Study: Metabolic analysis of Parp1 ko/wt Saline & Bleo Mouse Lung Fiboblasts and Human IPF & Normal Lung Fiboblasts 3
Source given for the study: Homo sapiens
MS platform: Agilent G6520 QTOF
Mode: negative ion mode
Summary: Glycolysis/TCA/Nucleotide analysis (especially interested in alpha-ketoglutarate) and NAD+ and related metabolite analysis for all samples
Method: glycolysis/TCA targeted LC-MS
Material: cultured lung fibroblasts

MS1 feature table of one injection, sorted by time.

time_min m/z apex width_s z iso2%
10.22 142.020 5.8e2 29 - -
10.23 417.074 5.9e2 10 - -
10.25 693.965 5.0e2 9 - -
10.27 314.904 5.5e2 46 - -
10.27 316.062 5.4e2 47 - -
10.28 194.907 7.8e2 13 - -
10.28 423.089 5.8e2 29 - -
10.30 329.920 5.7e2 13 - -
10.30 331.919 5.2e2 7 - -
10.32 115.040 6.9e2 11 - -
10.33 176.044 1.3e3 53 - -
10.33 312.907 9.1e2 73 - -
10.33 332.915 8.6e2 32 - -
10.33 250.039 6.0e2 16 - -
10.37 199.171 7.7e2 15 - -
10.38 195.808 7.0e2 69 - -
10.40 257.924 7.3e2 27 - -
10.42 129.053 6.2e2 10 - -
10.42 969.001 5.0e2 17 - -
10.42 796.020 4.9e2 15 - -
10.42 223.019 4.8e2 17 - -
10.43 280.151 7.6e2 9 - -
10.45 417.075 5.9e2 8 - -
10.45 909.051 5.1e2 21 - -
10.47 325.020 6.8e2 19 - -
10.47 1008.000 6.2e2 23 - -
10.48 305.021 7.9e2 8 - -
10.48 174.955 6.5e2 8 - -
10.53 177.038 4.7e2 13 - -
10.53 365.031 4.7e2 29 - -
10.57 299.001 6.9e2 13 - -
10.57 391.281 6.5e2 11 - -
10.57 305.016 5.9e2 5 - -
10.57 177.044 5.4e2 8 - -
10.58 276.049 4.7e2 15 - -
10.60 208.073 6.3e2 8 - -
10.60 286.909 4.7e2 11 - -
10.62 174.990 7.1e2 11 - -
10.62 269.246 6.1e2 11 - -
10.63 1005.966 8.7e2 12 - -
10.63 124.006 8.6e2 17 - -
10.63 197.807 8.5e2 40 - -
10.63 115.040 7.4e2 10 - -
10.66 305.022 7.0e2 8 - -
10.66 209.070 5.9e2 13 - -
10.68 365.027 4.7e2 12 - -
10.70 780.032 9.7e2 8 - -
10.71 259.921 5.3e2 15 - -
10.71 249.970 4.9e2 9 - -
10.73 345.087 7.9e2 33 - -
10.75 312.906 9.6e2 38 - -
10.75 263.052 9.4e2 16 - -
10.75 276.050 4.7e2 10 - -
10.76 211.063 4.9e2 24 - -
10.78 194.909 9.2e2 9 - -
10.78 728.997 8.8e2 12 - -
10.78 305.017 7.5e2 5 - -
10.78 130.088 5.8e2 23 - -
10.78 357.929 5.3e2 31 - -
10.78 276.930 5.3e2 22 - -
10.80 332.913 7.0e2 26 - -
10.81 208.070 1.0e3 42 - -
10.81 195.809 7.4e2 20 - -
10.83 271.084 6.3e2 19 - -
10.83 209.071 5.8e2 13 - -
10.85 249.978 5.9e2 11 - -
10.85 305.021 5.7e2 17 - -
10.85 417.068 5.5e2 20 - -
10.86 263.055 7.7e2 8 - -
10.86 279.230 7.1e2 7 - -
10.86 286.912 5.5e2 9 - -
10.88 135.893 6.1e2 57 - -
10.88 981.676 5.4e2 7 - -
10.88 1043.030 4.7e2 27 - -
10.90 435.086 7.1e2 31 - -
10.91 235.179 7.1e2 29 - -
10.91 271.155 5.3e2 13 - -
10.91 293.179 4.8e2 8 - -
10.93 77.039 1.2e3 17 - -
10.93 159.845 5.4e2 41 - -
10.93 242.172 5.0e2 6 - -
10.95 286.908 6.8e2 7 - -
10.95 192.957 4.8e2 35 - -
10.96 312.910 7.7e2 15 - -
10.96 314.905 5.5e2 26 - -
10.96 1008.009 5.1e2 20 - -
10.96 201.031 5.0e2 8 - -
10.98 257.924 6.1e2 39 - -
11.01 345.089 7.8e2 6 - -
11.01 161.840 4.8e2 52 - -
11.03 160.840 4.9e2 11 - -
11.05 197.805 6.5e2 11 - -
11.06 161.010 5.6e2 14 - -
11.10 115.073 1.0e3 8 - -
11.10 1007.993 6.7e2 7 - -
11.10 116.071 6.2e2 66 - -
11.10 223.020 5.8e2 19 - -
11.11 176.043 1.1e3 27 - -
11.11 171.100 1.0e3 50 - -
11.11 263.055 8.5e2 10 - -
11.11 728.998 5.8e2 13 - -
11.11 276.932 5.0e2 9 - -
11.13 423.091 4.8e2 16 - -
11.16 187.093 6.1e2 15 - -
11.16 417.075 4.8e2 25 - -
11.18 214.143 1.1e3 11 - -
11.20 345.086 8.9e2 19 - -
11.21 274.048 1.1e3 11 - -
11.21 242.175 4.9e2 11 - -
11.21 195.031 4.8e2 15 - -
11.23 263.050 9.0e2 16 - -
11.23 197.808 7.8e2 9 - -
11.23 199.168 7.3e2 7 - -
11.23 1005.960 5.9e2 7 - -
11.26 115.075 1.2e3 74 - -
11.26 177.036 5.2e2 18 - -
11.28 197.805 8.2e2 10 - -
11.28 978.974 6.5e2 60 - -
11.28 177.041 5.1e2 14 - -
11.29 325.014 6.7e2 24 - -
11.29 249.974 5.5e2 28 - -
11.29 1063.018 5.3e2 25 - -
11.31 1007.996 7.4e2 19 - -
11.33 984.005 1.1e3 21 - -
11.33 253.217 7.4e2 34 - -
11.33 1080.006 6.5e2 19 - -
11.33 161.840 5.2e2 19 - -
11.34 159.843 6.7e2 15 - -
11.36 269.246 5.4e2 8 - -
11.41 130.086 7.1e2 26 - -
11.41 161.010 6.6e2 37 - -
11.41 339.032 5.5e2 15 - -
11.44 248.043 1.2e3 12 - -
11.44 978.984 6.7e2 8 - -
11.46 208.070 7.4e2 38 - -
11.46 135.894 5.7e2 9 - -
11.46 160.840 4.7e2 17 - -
11.48 728.993 6.2e2 30 - -
11.48 174.953 5.0e2 5 - -
11.48 157.085 4.8e2 18 - -
11.49 276.049 6.7e2 29 - -
11.49 269.240 5.3e2 11 - -
11.49 316.065 5.1e2 14 - -
11.51 856.978 7.0e2 54 - -
11.51 1080.017 5.5e2 13 - -
11.53 115.039 5.5e2 73 - -
11.56 201.029 5.8e2 17 - -
11.56 336.897 4.8e2 11 - -
11.59 959.976 1.2e3 190 - -
11.59 983.992 1.0e3 9 - -
11.59 199.170 8.1e2 27 - -
11.61 330.915 1.2e3 10 - -
11.61 263.053 8.7e2 26 - -
11.63 827.985 1.2e3 121 - -
11.63 435.087 6.3e2 9 - -
11.64 276.933 5.9e2 14 - -
11.64 693.974 5.0e2 27 - -
11.66 227.202 9.4e2 23 - -
11.66 159.845 6.3e2 38 - -
11.66 314.909 5.9e2 10 - -
11.68 130.088 6.3e2 22 - -
11.68 250.038 4.9e2 7 - -
11.69 909.055 5.1e2 50 - -
11.69 305.023 5.1e2 16 - -
11.71 176.044 9.3e2 26 - -
11.71 435.080 6.7e2 20 - -
11.71 142.022 6.0e2 21 - -
11.71 316.062 5.4e2 16 - -
11.71 293.176 5.0e2 11 - -
11.73 299.008 4.8e2 9 - -
11.74 312.907 1.1e3 51 - -
11.74 161.843 6.5e2 29 - -
11.76 332.916 1.0e3 19 - -
11.76 728.990 5.6e2 19 - -
11.78 171.138 1.1e3 32 - -
11.78 257.923 7.3e2 31 - -
11.78 331.917 5.4e2 46 - -
11.79 193.054 1.1e3 70 - -
11.79 435.085 5.9e2 21 - -
11.81 241.215 9.2e2 30 - -
11.83 269.246 6.1e2 24 - -
11.86 174.990 5.5e2 20 - -
11.86 314.904 5.1e2 11 - -
11.86 187.096 5.0e2 18 - -
11.87 253.220 7.1e2 9 - -
11.89 984.008 1.2e3 23 - -
11.89 1080.007 5.9e2 33 - -
11.89 162.838 5.6e2 18 - -
11.89 170.833 4.9e2 10 - -
11.91 227.201 1.1e3 48 - -
11.91 209.934 5.3e2 31 - -
11.92 199.803 5.1e2 30 - -
11.94 299.002 6.8e2 19 - -
11.96 263.053 8.8e2 23 - -
11.96 325.018 6.8e2 14 - -
11.96 271.154 6.1e2 12 - -
11.96 276.049 6.0e2 11 - -
11.96 316.061 4.9e2 16 - -
11.97 195.033 6.3e2 27 - -
11.99 176.044 8.1e2 30 - -
